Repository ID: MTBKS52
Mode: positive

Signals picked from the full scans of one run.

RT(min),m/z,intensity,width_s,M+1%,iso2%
4.96,111.989,1.6e1,4,-,-
4.96,495.135,1.3e1,4,-,-
4.97,182.193,4.9e1,4,-,-
4.97,567.176,1.9e1,5,-,-
4.97,579.160,1.3e1,3,-,-
4.98,154.990,1.1e1,3,-,-
5.00,114.971,9.8e0,6,-,-
5.01,594.274,2.7e1,13,-,-
5.02,186.963,3.7e1,4,-,-
5.02,111.982,1.9e1,3,-,-
5.02,110.020,1.5e1,8,-,-
5.02,578.158,1.5e1,3,-,-
5.02,189.091,1.0e1,4,-,-
5.04,117.939,1.1e1,5,-,-
5.05,493.144,2.1e1,3,-,-
5.05,145.929,1.4e1,4,-,-
5.06,609.184,3.5e1,5,-,-
5.06,100.509,1.5e1,7,-,-
5.08,141.962,3.3e1,10,-,-
5.08,112.017,1.8e1,19,-,-
5.09,509.135,2.0e1,4,-,-
5.09,159.969,1.6e1,5,-,-
5.09,114.968,1.2e1,6,-,-
5.12,478.115,1.6e1,4,-,-
5.12,317.033,5.0e1,4,-,-
5.12,307.110,1.3e1,4,-,-
5.12,117.940,1.1e1,5,-,-
5.13,569.190,3.6e1,3,-,-
5.13,351.072,2.8e1,4,-,-
5.13,553.260,1.0e1,4,-,-
5.14,186.960,3.9e1,7,-,-
5.14,787.211,2.5e1,3,-,-
5.14,112.960,1.1e1,7,-,-
5.15,102.089,9.1e0,3,-,-
5.16,117.962,1.3e1,10,-,-
5.19,158.005,2.8e1,7,-,-
5.19,117.936,1.1e1,5,-,-
5.20,503.199,1.8e1,4,-,-
5.22,114.974,1.4e1,5,-,-
5.23,102.012,1.4e1,9,-,-
5.23,169.979,1.3e1,10,-,-
5.23,100.510,1.1e1,10,-,-
5.23,112.963,1.5e1,5,-,-
5.25,891.181,2.0e1,3,-,-
5.26,111.989,1.8e1,9,-,-
5.26,171.995,1.2e1,8,-,-
5.26,877.170,1.2e1,4,-,-
5.26,154.992,1.1e1,4,-,-
5.27,116.983,1.1e1,5,-,-
5.27,184.982,9.8e0,2,-,-
5.28,522.243,3.1e1,6,-,-
5.28,354.095,2.7e1,6,-,-
5.28,590.076,1.8e1,6,-,-
5.28,605.081,1.2e1,4,-,-
5.28,143.961,9.1e0,3,-,-
5.29,331.080,4.8e1,5,-,-
5.29,988.277,2.0e1,4,-,-
5.30,1038.178,5.0e1,3,92,-
5.30,633.093,2.4e1,5,-,-
5.30,766.283,1.1e1,4,-,-
5.31,631.110,1.5e1,3,-,-
5.31,330.076,9.6e0,6,-,-
5.32,492.130,5.5e1,4,-,-
5.32,214.183,5.5e1,4,-,-
5.32,102.015,1.0e1,9,-,-
5.33,186.961,4.0e1,7,-,-
5.33,507.107,2.1e1,5,-,-
5.33,469.041,1.0e1,7,-,-
5.34,464.130,2.5e1,3,-,-
5.34,845.230,2.1e1,4,-,-
5.36,112.967,1.6e1,5,-,-
5.37,112.016,1.9e1,4,-,-
5.37,149.138,1.2e1,3,-,-
5.38,130.008,1.2e1,10,-,-
5.38,993.279,1.1e1,4,-,-
5.40,835.286,2.0e1,5,-,-
5.41,156.973,2.2e1,3,-,-
5.41,154.993,1.5e1,12,-,-
5.42,111.986,2.1e1,11,-,-
5.42,159.965,1.3e1,4,-,-
5.44,141.962,3.8e1,17,-,-
5.45,719.220,2.4e1,6,-,-
5.45,100.509,1.2e1,9,-,-
5.46,659.201,3.3e1,3,-,-
5.47,660.214,1.3e1,4,-,-
5.47,771.207,1.1e1,3,-,-
5.47,117.947,1.0e1,5,-,-
5.50,744.219,3.4e1,5,-,-
5.50,491.121,1.2e1,4,-,-
5.51,186.960,4.2e1,6,-,-
5.51,331.090,2.0e1,5,-,-
5.51,159.970,1.3e1,4,-,-
5.52,158.006,3.0e1,14,-,-
5.53,145.933,1.5e1,3,-,-
5.55,115.967,1.6e1,5,-,-
5.55,114.974,1.2e1,9,-,-
5.55,171.997,1.2e1,10,-,-
5.58,835.264,1.2e1,4,-,-
5.59,169.983,2.1e1,4,-,-
5.60,110.020,2.1e1,19,-,-
5.61,112.018,2.6e1,30,-,-
5.62,128.955,5.3e1,93,-,-
5.62,130.009,1.5e1,8,-,-
5.65,719.220,3.3e1,4,-,-
5.65,102.018,1.3e1,3,-,-
5.65,156.974,1.2e1,5,-,-
5.67,659.198,5.0e1,4,-,-
5.67,802.219,5.0e1,5,-,-
5.67,186.962,4.1e1,22,-,-
5.67,159.969,1.6e1,8,-,-
5.67,139.990,1.3e1,4,-,-
5.67,112.966,1.2e1,4,-,-
5.69,115.968,1.7e1,11,-,-
5.71,567.174,2.6e1,6,-,-
5.71,102.017,1.1e1,5,-,-
5.73,158.007,2.8e1,7,-,-
5.75,172.002,1.2e1,3,-,-
5.78,213.154,3.1e1,5,-,-
5.78,112.965,1.3e1,5,-,-
5.78,100.510,1.2e1,10,-,-
5.79,331.086,3.3e1,5,-,-
5.79,111.988,1.5e1,3,-,-
5.81,158.006,3.1e1,11,-,-
5.81,130.013,1.4e1,7,-,-
5.83,579.140,3.6e1,6,36,-
5.83,100.513,1.0e1,3,-,-
5.85,111.984,2.0e1,3,-,-
5.86,141.962,3.6e1,13,-,-
5.87,145.937,1.4e1,5,-,-
5.89,1469.833,1.1e1,4,-,-
5.89,1707.631,1.0e1,5,-,-
5.90,139.040,2.4e1,5,-,-
5.90,114.974,1.0e1,4,-,-
5.91,237.959,2.8e1,5,-,-
5.92,100.509,1.4e1,7,-,-
5.92,1479.376,1.2e1,4,-,-
5.93,159.972,1.5e1,9,-,-
5.93,515.244,1.1e1,6,-,-
5.95,241.884,1.0e1,5,-,-
5.98,115.968,1.4e1,11,-,-
5.98,154.996,1.3e1,3,-,-
5.98,112.958,1.2e1,7,-,-
5.98,126.963,1.1e1,7,-,-
5.99,112.019,2.4e1,6,-,-
6.00,158.002,2.4e1,3,-,-
6.02,112.967,1.0e1,5,-,-
6.04,169.985,1.4e1,4,-,-
6.05,130.013,1.1e1,4,-,-
6.05,111.521,1.0e1,5,-,-
6.06,775.214,1.3e1,6,-,-
6.06,469.114,1.5e1,5,-,-
6.07,699.196,4.2e1,5,-,-
6.07,353.092,1.0e1,7,-,-
6.10,186.959,4.4e1,5,-,-
6.11,139.992,1.1e1,8,-,-
6.11,184.990,1.1e1,3,-,-
6.11,145.935,1.4e1,13,-,-
6.11,660.197,1.1e1,5,-,-
6.12,141.962,3.7e1,13,-,-
6.12,527.162,1.5e1,3,-,-
6.12,331.085,1.4e1,7,-,-
6.12,143.962,1.1e1,7,-,-
6.12,149.953,9.2e0,4,-,-
6.13,689.215,4.7e1,8,43,-
6.13,158.005,2.7e1,6,-,-
6.13,671.206,1.6e1,7,-,-
6.14,154.992,1.5e1,4,-,-
6.16,114.975,1.1e1,10,-,-
6.18,158.009,2.9e1,6,-,-
6.18,115.967,1.6e1,7,-,-
6.20,141.966,3.7e1,5,-,-
6.21,111.519,1.2e1,6,-,-
6.21,156.973,1.1e1,5,-,-
6.21,102.017,1.1e1,5,-,-
6.23,114.970,1.2e1,8,-,-
6.24,241.889,1.3e1,5,-,-
6.25,182.978,1.6e1,6,-,-
6.27,139.989,1.1e1,4,-,-
6.27,186.962,4.4e1,7,-,-
6.28,159.974,1.6e1,6,-,-
6.28,161.136,1.4e1,3,-,-
6.29,169.979,1.8e1,9,-,-
6.29,100.511,1.3e1,19,-,-
6.30,110.020,2.4e1,62,-,-
6.30,143.044,9.8e0,5,-,-
6.32,158.005,2.9e1,9,-,-
6.33,186.959,4.4e1,5,-,-
6.34,430.130,2.6e1,4,-,-
6.37,112.017,3.5e1,42,-,-
6.38,171.996,1.6e1,11,-,-
6.38,169.983,1.5e1,11,-,-
6.38,669.192,1.3e1,5,-,-
6.41,186.962,5.1e1,8,-,-
6.41,117.963,9.1e0,3,-,-
6.43,141.965,3.5e1,11,-,-
6.43,145.933,1.6e1,11,-,-
6.44,130.012,1.7e1,20,-,-
6.44,114.974,1.4e1,12,-,-
6.49,729.207,1.5e1,7,-,-
6.52,115.968,2.2e1,16,-,-
6.54,145.936,1.7e1,4,-,-
6.56,130.015,1.4e1,4,-,-
6.57,139.991,1.1e1,7,-,-
6.58,112.019,2.9e1,7,-,-
6.58,102.012,1.0e1,5,-,-
6.60,141.967,3.3e1,5,-,-
6.60,117.965,1.2e1,3,-,-
6.61,130.010,1.3e1,5,-,-
6.61,143.965,1.0e1,6,-,-
6.62,114.973,1.2e1,3,-,-
6.63,112.961,1.5e1,4,-,-
6.63,172.000,1.2e1,8,-,-
6.65,156.975,1.6e1,4,-,-
6.66,159.968,1.4e1,4,-,-
6.66,115.968,2.2e1,10,-,-
6.67,186.960,4.7e1,19,-,-
6.69,100.510,1.4e1,28,-,-
6.69,154.994,1.2e1,4,-,-
6.70,143.966,1.3e1,10,-,-
6.70,114.975,1.0e1,4,-,-
6.71,111.986,2.9e1,21,-,-
6.71,141.001,9.3e0,4,-,-
6.72,182.995,1.0e1,3,-,-
6.74,515.152,1.2e1,5,-,-
6.74,112.964,1.1e1,6,-,-
6.75,145.937,1.7e1,4,-,-
6.77,156.970,1.7e1,8,-,-
6.77,169.982,1.7e1,5,-,-
6.77,130.010,1.3e1,8,-,-
6.80,154.989,1.7e1,6,-,-
6.80,130.014,1.3e1,10,-,-
6.82,141.962,4.0e1,26,-,-
6.83,115.971,2.2e1,8,-,-
6.86,169.988,1.6e1,5,-,-
6.87,139.996,1.1e1,5,-,-
6.89,143.043,1.0e1,5,-,-
6.90,158.011,2.5e1,5,-,-
6.92,156.971,1.3e1,5,-,-
6.92,111.522,1.2e1,22,-,-
6.99,115.964,1.4e1,3,-,-
6.99,143.965,1.3e1,3,-,-
6.99,117.962,1.0e1,10,-,-
6.99,159.969,1.5e1,5,-,-
6.99,184.986,1.2e1,6,-,-
7.02,169.982,1.8e1,9,-,-
7.02,111.519,1.1e1,8,-,-
7.03,158.005,3.1e1,16,-,-
7.03,126.961,1.1e1,8,-,-
7.04,241.891,1.2e1,7,-,-
7.04,186.961,5.0e1,23,10,-
7.04,332.092,3.0e1,4,-,-
7.04,557.182,1.4e1,3,-,-
7.04,139.996,1.3e1,4,-,-
7.06,145.932,1.5e1,8,-,-
7.06,115.969,1.5e1,11,-,-
7.06,303.889,1.1e1,8,-,-
7.08,557.170,1.2e1,4,-,-
7.08,156.975,1.1e1,4,-,-
7.09,385.159,2.2e1,7,-,-
7.09,117.937,1.2e1,8,-,-
7.10,838.296,1.2e1,3,-,-
7.10,384.165,1.1e1,3,-,-
7.10,102.014,1.4e1,7,-,-
7.11,257.194,1.6e1,4,-,-
7.13,111.983,1.9e1,5,-,-
7.13,154.994,1.9e1,8,-,-
7.13,267.069,1.7e1,9,-,-
7.14,156.969,1.0e1,4,-,-
7.15,130.016,9.1e0,4,-,-
7.15,374.288,2.2e1,8,-,-
7.16,186.957,3.5e1,6,-,-
7.16,139.988,1.4e1,9,-,-
7.17,383.158,3.5e1,9,-,-
7.19,266.068,3.5e1,11,-,-
7.19,159.122,1.3e1,7,-,-
7.21,360.280,2.3e1,7,-,-
7.21,713.394,1.3e1,3,-,-
7.21,196.150,1.2e1,4,-,-
7.21,346.266,1.0e1,5,-,-
7.21,515.160,3.5e1,7,-,-
7.21,111.986,2.0e1,6,-,-
7.21,177.134,1.8e1,7,-,-
7.22,149.136,3.3e1,10,-,-
7.22,352.229,2.8e1,5,-,-
7.22,387.149,2.2e1,5,-,-
7.22,156.970,9.4e0,3,-,-
7.23,385.153,2.9e1,9,-,-
7.23,374.299,2.7e1,6,-,-
7.23,277.221,1.1e1,4,-,-
7.27,145.932,1.7e1,10,-,-
7.28,156.974,1.8e1,4,-,-
7.28,115.972,1.8e1,4,-,-
7.29,115.967,2.0e1,10,-,-
7.29,258.888,1.3e1,4,-,-
7.30,186.960,4.6e1,9,-,-
7.30,112.960,1.6e1,14,-,-
7.31,159.970,1.5e1,7,-,-
7.31,169.980,1.9e1,18,-,-
7.31,143.968,1.1e1,8,-,-
7.35,130.013,1.5e1,13,-,-
7.36,172.000,1.2e1,6,-,-
7.36,113.017,1.0e1,7,-,-
7.37,141.963,3.7e1,30,-,-
7.38,111.987,2.9e1,7,-,-
7.38,528.171,1.7e1,2,-,-
7.39,114.973,1.4e1,10,-,-
7.39,113.020,1.1e1,4,-,-
7.41,241.890,1.5e1,3,-,-
7.42,156.974,1.5e1,7,-,-
7.43,112.959,1.4e1,4,-,-
7.43,323.093,1.3e1,3,-,-
7.44,158.007,2.7e1,9,-,-
7.44,165.133,1.3e1,4,-,-
7.46,145.931,1.8e1,3,-,-
7.46,169.984,1.7e1,5,-,-
7.46,102.015,1.4e1,4,-,-
7.47,172.001,1.8e1,8,-,-
7.50,213.152,1.1e1,2,-,-
7.51,111.985,2.1e1,7,-,-
7.51,376.316,1.2e1,3,-,-
7.51,147.117,1.0e1,4,-,-
7.52,141.965,3.6e1,4,-,-
7.52,158.003,2.2e1,6,-,-
7.52,139.991,1.8e1,11,-,-
7.53,159.123,1.5e1,5,-,-
7.53,266.067,3.5e1,4,-,-
7.53,267.072,1.6e1,5,-,-
7.54,387.177,1.9e1,2,-,-
7.54,253.077,1.2e1,3,-,-
7.56,241.891,1.3e1,8,-,-
7.56,251.083,1.0e1,6,-,-
7.56,112.957,9.6e0,6,-,-
7.57,385.176,3.0e1,6,-,-
7.58,307.093,4.2e1,8,-,-
7.58,323.088,1.3e1,8,-,-
7.58,147.122,1.2e1,3,-,-
7.59,130.011,1.6e1,6,-,-
7.60,165.131,1.8e1,6,-,-
7.61,598.327,4.9e1,4,-,-
7.61,141.963,2.9e1,7,-,-
7.61,135.119,1.5e1,4,-,-
7.61,376.311,1.4e1,4,-,-
7.62,169.981,1.3e1,5,-,-
7.63,267.073,1.9e1,3,-,-
7.63,167.144,1.3e1,3,-,-
7.63,143.964,1.3e1,4,-,-
7.64,197.156,3.8e1,6,-,-
7.64,387.174,2.4e1,5,-,-
7.64,102.014,1.1e1,17,-,-
7.64,112.963,1.7e1,4,-,-
7.65,269.084,3.4e1,5,-,-
7.65,600.308,1.0e1,7,-,-
7.66,366.153,4.1e1,12,-,-
7.66,385.172,3.5e1,7,-,-
7.66,172.000,1.5e1,5,-,-
7.66,603.316,1.0e1,5,-,-
7.67,266.068,3.3e1,7,-,-
7.68,715.409,5.0e1,4,37,-
7.68,149.137,4.4e1,4,-,-
7.68,599.331,3.0e1,4,-,-
7.68,362.293,2.4e1,4,-,-
7.68,133.105,2.2e1,6,-,-
7.68,180.151,1.8e1,8,-,-
7.68,169.985,1.2e1,4,-,-
7.69,279.099,4.1e1,7,-,-
7.69,135.121,1.7e1,4,-,-
7.69,167.146,1.6e1,4,-,-
7.69,145.930,1.5e1,6,-,-
7.70,100.512,1.4e1,4,-,-
7.71,162.135,1.4e1,5,-,-
7.74,130.013,2.0e1,6,-,-
7.75,137.138,1.3e1,6,-,-
7.76,482.237,5.5e1,4,-,-
7.76,271.088,3.5e1,8,-,-
7.76,453.284,1.2e1,5,-,-
7.77,197.157,5.5e1,4,-,-
7.77,269.089,5.3e1,13,-,-
7.77,268.082,1.8e1,3,-,-
7.77,105.073,1.2e1,6,-,-
7.79,139.990,1.6e1,10,-,-
7.81,141.962,3.4e1,11,-,-
7.81,241.887,1.3e1,4,-,-
7.83,169.980,1.8e1,4,-,-
7.83,111.522,1.5e1,14,-,-
7.84,549.308,3.9e1,7,44,-
7.84,159.971,1.0e1,5,-,-
7.85,186.963,4.9e1,17,-,-
7.86,110.019,2.7e1,20,-,-
7.86,113.018,9.6e0,7,-,-
7.86,115.968,1.8e1,25,-,-
7.86,182.992,1.2e1,4,-,-
7.87,111.986,2.5e1,16,-,-
7.87,143.967,1.6e1,8,-,-
7.88,130.013,1.9e1,4,-,-
7.92,141.964,4.2e1,18,-,-
7.92,156.970,1.5e1,8,-,-
7.96,567.325,1.8e1,5,-,-
7.96,130.009,1.5e1,5,-,-
7.98,112.963,1.3e1,4,-,-
7.99,141.961,4.0e1,9,-,-
